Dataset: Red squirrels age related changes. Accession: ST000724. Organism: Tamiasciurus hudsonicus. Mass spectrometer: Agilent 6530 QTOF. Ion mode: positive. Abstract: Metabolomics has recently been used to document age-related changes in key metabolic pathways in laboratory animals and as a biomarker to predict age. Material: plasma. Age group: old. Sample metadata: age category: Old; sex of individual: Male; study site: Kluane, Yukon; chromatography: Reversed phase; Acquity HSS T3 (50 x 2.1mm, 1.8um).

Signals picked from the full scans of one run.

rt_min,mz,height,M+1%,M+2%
24.74,795.050,2.9e3,64,-
24.75,417.769,4.6e3,53,-
24.76,386.763,6.3e3,46,-
24.76,814.570,3.6e3,-,-
24.77,143.959,1.7e4,-,-
24.77,99.969,6.8e3,-,-
24.77,141.959,5.6e3,-,-
24.77,764.555,4.0e3,59,-
24.77,776.575,4.0e3,-,-
24.77,127.958,3.2e3,-,-
24.77,751.546,3.0e3,-,-
24.78,184.985,1.5e4,8,40
24.78,84.960,1.3e4,-,-
24.78,145.955,6.9e3,-,-
24.78,140.995,5.3e3,-,-
24.78,337.167,5.0e3,26,44
24.78,605.279,4.4e3,40,-
24.78,168.982,1.2e4,17,-
24.78,791.560,8.0e3,68,-
24.78,492.345,6.6e3,29,-
24.78,800.562,4.7e3,90,-
24.78,414.758,3.9e3,44,-
24.79,807.049,5.6e3,54,-
24.79,700.527,4.5e3,55,-
24.80,798.057,6.2e3,-,-
24.80,730.541,5.5e3,-,-
24.80,820.058,3.8e3,59,-
24.81,424.777,8.7e3,56,-
24.82,813.599,8.8e3,-,-
24.82,816.569,7.6e3,68,-
24.82,619.292,3.6e3,39,-
24.82,421.757,3.4e3,46,-
24.83,420.755,6.8e3,-,-
24.83,506.360,3.4e3,40,-
24.83,790.570,1.7e4,69,-
24.83,856.580,1.2e4,57,-
24.83,742.545,9.5e3,49,-
24.83,804.568,7.4e3,54,-
24.83,814.570,4.0e3,-,-
24.83,825.556,3.9e3,75,-
24.83,403.774,3.5e3,52,-
24.83,788.586,3.4e3,-,-
24.83,796.054,3.3e3,47,-
24.84,793.057,2.9e3,-,-
24.85,399.770,1.8e4,-,-
24.85,818.604,7.2e3,-,-
24.86,750.542,5.8e3,51,23
24.94,779.556,1.8e4,100,-
24.94,788.545,9.4e3,81,-
24.94,718.539,7.8e3,45,12
24.94,781.058,4.5e3,-,-
24.94,771.571,4.4e3,96,-
24.94,702.543,3.2e3,-,-
24.95,478.330,1.7e4,27,6
24.95,780.571,1.6e4,36,-
24.95,339.182,8.3e3,22,40
24.95,591.264,5.8e3,37,-
24.95,407.756,4.4e3,34,-
24.95,824.613,2.9e3,-,-
24.96,339.184,8.4e3,22,39
24.96,726.544,5.2e3,47,-
24.96,421.267,4.6e3,72,-
24.97,758.573,1.1e4,50,-
24.97,733.619,8.5e3,62,18
24.97,807.569,5.2e3,-,-
24.97,804.566,4.1e3,62,-
24.97,813.587,3.1e3,-,-
24.98,806.569,8.0e3,51,-
24.98,141.959,6.6e3,-,-
24.98,797.068,5.0e3,-,-
24.98,416.781,1.0e4,50,-
24.98,817.063,6.9e3,-,-
24.98,425.768,6.0e3,46,-
24.98,819.583,5.3e3,-,-
24.98,826.053,3.7e3,83,-
24.99,184.986,1.7e4,8,38
24.99,168.982,1.5e4,15,-
24.99,84.960,1.4e4,-,-
24.99,436.776,1.3e4,57,-
24.99,797.600,9.1e3,-,-
24.99,145.954,8.0e3,-,-
24.99,99.969,6.8e3,-,-
24.99,748.585,4.6e3,45,-
24.99,506.361,4.4e3,33,-
24.99,834.074,3.7e3,-,-
24.99,820.073,3.4e3,-,-
24.99,426.767,3.1e3,41,-
25.00,140.995,6.1e3,-,-
25.00,756.584,4.6e3,-,-
25.00,369.351,4.0e3,-,-
25.00,173.961,3.4e3,-,-
25.00,101.964,3.2e3,-,-
25.00,182.971,3.0e3,-,-
25.01,820.584,9.0e3,70,-
25.01,752.558,5.8e3,54,-
25.01,767.596,4.1e3,-,-
25.01,127.958,4.0e3,-,-
25.01,773.601,3.2e3,-,-
25.02,814.558,8.3e3,50,-
25.02,732.590,4.9e3,-,-
